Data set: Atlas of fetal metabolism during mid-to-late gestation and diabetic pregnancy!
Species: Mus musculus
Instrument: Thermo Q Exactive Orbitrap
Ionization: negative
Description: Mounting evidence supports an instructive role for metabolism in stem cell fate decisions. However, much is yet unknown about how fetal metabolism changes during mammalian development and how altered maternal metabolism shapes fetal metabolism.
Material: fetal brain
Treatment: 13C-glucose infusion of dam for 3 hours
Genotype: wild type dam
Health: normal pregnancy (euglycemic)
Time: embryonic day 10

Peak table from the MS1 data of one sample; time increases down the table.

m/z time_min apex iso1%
184.989 7.94 3.7e4 -
475.145 7.94 3.6e4 -
243.062 7.94 3.6e4 -
357.133 7.94 3.2e4 -
149.103 7.94 3.2e4 -
189.039 7.94 2.9e4 -
819.260 7.94 2.6e4 -
282.028 7.94 2.3e4 -
88.987 7.94 2.0e4 -
254.248 7.94 1.9e4 -
397.114 7.99 2.3e5 -
96.943 7.99 1.9e5 -
104.061 7.99 1.8e5 -
168.027 7.99 1.6e5 -
244.020 7.99 1.5e5 -
293.099 7.99 1.5e5 -
295.105 7.99 1.2e5 -
152.001 7.99 1.0e5 -
244.048 7.99 1.0e5 -
695.243 7.99 9.5e4 55
96.965 7.99 8.8e4 -
202.062 7.99 7.6e4 -
107.044 7.99 7.1e4 -
296.108 7.99 5.0e4 -
266.041 7.99 4.8e4 -
182.084 7.99 4.5e4 -
181.993 7.99 4.4e4 -
337.127 7.99 4.3e4 -
182.031 7.99 4.1e4 -
213.965 7.99 3.8e4 -
167.034 7.99 3.6e4 -
202.002 7.99 2.9e4 -
287.100 7.99 2.8e4 -
243.074 7.99 2.7e4 -
203.066 7.99 2.6e4 -
353.099 7.99 2.5e4 -
244.004 7.99 2.5e4 -
72.008 7.99 2.3e4 -
137.034 7.99 2.0e4 -
95.960 8.04 2.2e5 -
228.063 8.04 1.7e5 -
103.998 8.04 1.5e5 -
148.100 8.04 1.4e5 -
659.230 8.04 1.4e5 58
146.069 8.04 1.4e5 -
147.002 8.04 1.3e5 -
548.190 8.04 1.1e5 -
98.972 8.04 1.1e5 -
147.097 8.04 1.1e5 -
148.057 8.04 1.0e5 -
661.237 8.04 1.0e5 69
476.164 8.04 9.8e4 51
182.899 8.04 9.5e4 -
226.048 8.04 8.6e4 -
146.031 8.04 8.5e4 -
146.030 8.04 8.3e4 -
245.056 8.04 7.2e4 -
512.176 8.04 6.8e4 -
180.951 8.04 6.6e4 -
478.170 8.04 6.2e4 -
294.051 8.04 6.2e4 -
105.065 8.04 5.9e4 -
842.295 8.04 5.9e4 60
170.033 8.04 5.7e4 -
154.026 8.04 5.6e4 -
242.079 8.04 5.5e4 -
218.035 8.04 4.7e4 -
247.093 8.04 4.7e4 -
148.043 8.04 4.6e4 -
479.174 8.04 4.4e4 -
148.076 8.04 4.2e4 -
209.069 8.04 3.9e4 -
349.119 8.04 3.4e4 -
138.979 8.04 2.4e4 -
423.029 8.04 2.3e4 -
137.025 8.04 2.1e4 -
118.950 8.04 1.9e4 -
185.081 8.04 1.9e4 -
156.029 8.09 2.3e5 7
96.993 8.09 1.6e5 -
244.158 8.09 1.6e5 -
244.017 8.09 1.4e5 -
96.958 8.09 1.4e5 -
244.069 8.09 1.4e5 -
244.097 8.09 1.4e5 -
174.046 8.09 1.2e5 -
146.053 8.09 1.1e5 -
243.955 8.09 1.1e5 -
96.971 8.09 9.5e4 -
146.057 8.09 9.0e4 -
148.005 8.09 8.8e4 -
146.033 8.09 8.2e4 -
96.976 8.09 7.8e4 -
351.093 8.09 6.7e4 -
182.122 8.09 4.5e4 -
174.022 8.09 4.1e4 -
244.033 8.09 2.8e4 -
93.033 8.09 2.6e4 -
102.063 8.09 2.4e4 -
157.086 8.09 2.3e4 -
174.063 8.14 2.2e5 -
174.047 8.14 2.1e5 -
166.028 8.14 2.0e5 -
174.087 8.14 1.3e5 -
174.071 8.14 7.4e4 -
174.050 8.14 6.7e4 -
315.080 8.14 6.6e4 -
397.129 8.14 6.2e4 -
673.245 8.14 5.6e4 -
131.081 8.14 5.3e4 -
213.016 8.14 5.0e4 -
283.097 8.14 4.5e4 -
174.052 8.14 4.4e4 -
343.090 8.14 4.4e4 -
316.083 8.14 4.3e4 -
169.030 8.14 3.6e4 -
186.025 8.14 2.6e4 -
142.050 8.19 1.3e5 -
132.068 8.19 1.2e5 -
182.897 8.19 1.2e5 -
334.125 8.19 1.2e5 -
175.037 8.19 1.1e5 -
177.039 8.19 8.7e4 -
526.192 8.19 5.4e4 -
283.104 8.19 5.4e4 -
160.007 8.19 5.2e4 -
112.960 8.19 5.1e4 -
160.038 8.19 4.7e4 -
357.106 8.19 3.9e4 -
134.019 8.19 3.6e4 -
449.106 8.19 2.9e4 -
296.082 8.19 2.3e4 -
160.084 8.19 2.0e4 -
174.101 8.25 2.4e5 10
315.095 8.25 1.9e5 -
131.034 8.25 1.4e5 -
316.099 8.25 7.4e4 -
182.042 8.25 6.7e4 -
301.065 8.25 6.1e4 -
174.009 8.25 5.9e4 -
89.042 8.25 5.6e4 -
247.039 8.25 5.5e4 -
317.102 8.25 4.7e4 -
321.087 8.25 4.6e4 -
184.893 8.25 4.2e4 -
303.071 8.25 4.0e4 -
302.068 8.25 2.6e4 -
365.109 8.25 2.4e4 -
158.126 8.25 1.8e4 -
300.048 8.30 2.3e5 14
132.070 8.30 2.0e5 -
181.013 8.30 9.0e4 -
374.085 8.30 5.1e4 -
337.077 8.30 4.5e4 -
392.096 8.30 4.1e4 -
191.008 8.30 4.0e4 -
95.004 8.30 2.9e4 -
278.051 8.30 2.7e4 -
236.077 8.30 2.2e4 -
487.099 8.36 1.4e5 18
366.067 8.36 1.2e5 15
162.040 8.36 1.0e5 -
154.011 8.36 8.8e4 -
304.044 8.36 8.7e4 -
243.098 8.36 5.2e4 -
558.063 8.36 5.1e4 -
208.046 8.36 3.8e4 -
185.028 8.36 3.1e4 -
113.023 8.36 3.0e4 -
186.039 8.36 2.9e4 -
144.029 8.36 2.4e4 -
162.022 8.36 2.4e4 -
129.022 8.36 2.3e4 -
198.953 8.36 1.8e4 -
80.973 8.41 1.6e5 -
280.103 8.41 9.2e4 -
182.938 8.41 8.9e4 -
337.041 8.41 8.6e4 -
190.992 8.41 7.9e4 -
190.948 8.41 7.1e4 -
304.060 8.41 7.1e4 -
384.077 8.41 7.0e4 -
364.984 8.41 6.8e4 -
83.012 8.41 6.5e4 -
147.010 8.41 5.7e4 -
147.035 8.41 4.1e4 -
191.026 8.41 4.0e4 -
218.030 8.41 3.2e4 -
152.979 8.41 2.5e4 -
191.030 8.41 2.3e4 -
371.974 8.41 1.8e4 -
429.057 8.46 2.2e5 13
85.028 8.46 1.9e5 -
393.094 8.46 1.6e5 -
99.007 8.46 1.3e5 -
273.001 8.46 1.1e5 -
291.012 8.46 1.0e5 -
183.030 8.46 1.0e5 -
390.981 8.46 9.9e4 -
366.043 8.46 9.7e4 -
313.003 8.46 7.6e4 -
210.062 8.46 7.3e4 -
355.051 8.46 7.2e4 -
372.970 8.46 6.2e4 -
260.023 8.46 6.1e4 -
203.066 8.46 6.0e4 -
294.993 8.46 6.0e4 -
129.034 8.46 4.5e4 -
415.076 8.46 4.3e4 -
129.057 8.46 3.9e4 -
391.032 8.46 2.7e4 -
312.007 8.46 2.0e4 -
213.001 8.46 1.7e4 -
323.028 8.51 2.4e5 26
209.995 8.51 1.3e5 -
210.110 8.51 1.1e5 -
427.052 8.51 1.1e5 -
409.042 8.51 1.0e5 -
191.047 8.51 9.0e4 -
190.989 8.51 8.6e4 -
604.129 8.51 8.5e4 -
144.005 8.51 7.5e4 -
147.008 8.51 6.2e4 -
191.011 8.51 5.6e4 -
326.038 8.51 4.4e4 -
147.023 8.51 4.2e4 -
208.997 8.51 3.5e4 -
147.024 8.51 3.4e4 -
328.044 8.51 2.9e4 -
408.046 8.51 2.7e4 -
426.056 8.51 2.7e4 -
210.008 8.51 2.6e4 -
243.087 8.51 2.4e4 -
389.984 8.51 2.3e4 -
313.044 8.51 2.3e4 -
209.021 8.51 2.3e4 -
424.037 8.51 2.3e4 -
95.004 8.51 2.1e4 -
217.015 8.51 2.1e4 -
534.064 8.51 1.9e4 -
250.144 8.51 1.7e4 -
182.976 8.51 1.7e4 -
443.045 8.57 2.1e5 -
614.100 8.57 1.9e5 48
130.061 8.57 1.8e5 -
211.025 8.57 1.6e5 -
122.023 8.57 1.5e5 -
843.135 8.57 1.5e5 -
817.109 8.57 1.4e5 42
654.082 8.57 9.8e4 -
304.038 8.57 8.9e4 52
305.543 8.57 8.3e4 35
288.005 8.57 7.6e4 -
182.956 8.57 7.3e4 -
865.117 8.57 6.5e4 -
289.994 8.57 5.6e4 -
421.115 8.57 5.4e4 -
229.082 8.57 4.4e4 -
517.111 8.57 4.4e4 -
105.018 8.57 3.5e4 -
248.041 8.57 3.2e4 -
247.984 8.57 3.2e4 -
102.969 8.57 2.7e4 -
306.546 8.57 2.5e4 -
519.040 8.57 2.3e4 -
515.054 8.57 2.3e4 -
327.041 8.57 2.0e4 -
176.027 8.57 2.0e4 -
379.028 8.62 1.7e5 19
303.536 8.62 1.3e5 -
209.946 8.62 1.3e5 -
258.038 8.62 1.3e5 -
364.027 8.62 1.1e5 -
613.138 8.62 1.1e5 38
210.106 8.62 8.9e4 -
637.057 8.62 8.9e4 -
429.032 8.62 8.7e4 -
431.038 8.62 7.2e4 31
171.040 8.62 6.5e4 -
178.034 8.62 6.3e4 -
305.041 8.62 6.2e4 -
231.997 8.62 6.1e4 -
628.056 8.62 5.9e4 -
617.109 8.62 5.2e4 -
146.981 8.62 5.0e4 -
499.041 8.62 4.8e4 -
265.986 8.62 4.7e4 -
430.035 8.62 4.6e4 -
616.148 8.62 4.6e4 -
400.055 8.62 4.4e4 -
839.091 8.62 4.3e4 -
189.051 8.62 3.5e4 -
250.008 8.62 2.9e4 -
202.071 8.62 2.7e4 -
465.027 8.62 2.3e4 -
247.975 8.62 2.0e4 -
114.957 8.62 1.6e4 -
149.035 8.67 2.1e5 -
243.027 8.67 2.0e5 -
115.049 8.67 1.9e5 -
168.990 8.67 1.7e5 16
193.027 8.67 1.6e5 -
273.038 8.67 1.5e5 16
172.000 8.67 1.0e5 -
163.024 8.67 8.8e4 -
120.028 8.67 5.3e4 -
147.075 8.67 4.8e4 -
150.039 8.67 4.7e4 -
191.087 8.67 4.6e4 -
272.003 8.67 3.7e4 -
94.992 8.67 3.4e4 -
260.993 8.67 3.4e4 -
466.000 8.67 2.9e4 -
131.025 8.67 2.4e4 -
373.029 8.73 1.2e5 -
562.082 8.73 1.1e5 -
233.077 8.73 9.0e4 -
382.995 8.73 7.1e4 -
253.049 8.73 6.5e4 -
161.992 8.78 1.6e5 -
398.129 8.78 1.3e5 17
239.034 8.78 1.2e5 -
217.988 8.78 1.1e5 -
219.977 8.78 1.0e5 -
351.099 8.78 7.6e4 -
223.993 8.78 5.2e4 -
120.019 8.78 4.8e4 -
179.991 8.78 4.7e4 -
172.024 8.78 4.6e4 -
149.026 8.83 2.1e5 12
193.034 8.83 2.0e5 -
260.088 8.83 8.2e4 -
104.033 8.83 7.3e4 -
219.061 8.83 5.3e4 -
195.968 8.83 4.6e4 -
160.024 8.83 4.3e4 -
347.039 8.83 4.3e4 -
167.009 8.83 3.9e4 -
350.049 8.83 3.6e4 -
141.008 8.83 3.4e4 -
348.042 8.83 2.9e4 -
182.947 8.83 2.6e4 -
94.969 8.83 2.4e4 -
448.112 8.83 2.1e4 -
259.970 8.89 1.4e5 -
139.992 8.89 1.3e5 -
140.054 8.89 1.0e5 -
308.004 8.89 9.8e4 -
144.994 8.89 9.3e4 -
266.088 8.89 7.4e4 -
145.059 8.89 7.1e4 -
140.005 8.89 7.0e4 -
139.968 8.89 4.5e4 -
274.140 8.89 4.3e4 -
246.961 8.89 2.2e4 -
232.021 8.89 2.0e4 -
335.965 8.94 2.4e5 -
96.978 8.94 2.2e5 -
396.000 8.94 1.1e5 -
183.028 8.94 1.0e5 -
229.011 8.94 7.7e4 -
653.840 8.94 6.2e4 -
194.996 8.94 6.1e4 -
386.973 8.94 5.5e4 -
404.052 8.94 5.2e4 -
326.988 8.94 5.0e4 -
139.006 8.94 2.7e4 -
629.895 8.99 2.3e5 -
727.872 8.99 1.5e5 -
194.871 8.99 1.5e5 -
96.964 8.99 1.2e5 -
96.955 8.99 1.1e5 -
182.008 8.99 1.0e5 -
138.018 8.99 9.9e4 -
196.894 8.99 8.8e4 -
651.877 8.99 7.3e4 -
292.785 8.99 6.8e4 -
194.907 8.99 6.5e4 -
825.848 8.99 5.8e4 -
555.864 8.99 5.3e4 -
489.992 8.99 4.4e4 -
277.032 9.05 1.6e5 -
118.950 9.05 1.4e5 -
135.944 9.05 1.1e5 -
96.962 9.05 1.1e5 -
178.939 9.05 1.0e5 -
322.044 9.05 8.7e4 -
97.972 9.05 8.6e4 -
182.955 9.05 8.4e4 -
152.926 9.05 7.4e4 -
220.883 9.05 7.2e4 -
280.035 9.05 5.4e4 -
73.231 9.05 4.7e4 -
167.001 9.05 3.8e4 -
708.774 9.05 2.9e4 -
398.826 9.05 2.3e4 -
96.980 9.10 2.1e5 -
140.916 9.10 1.9e5 -
96.981 9.10 1.6e5 -
96.973 9.10 1.4e5 11
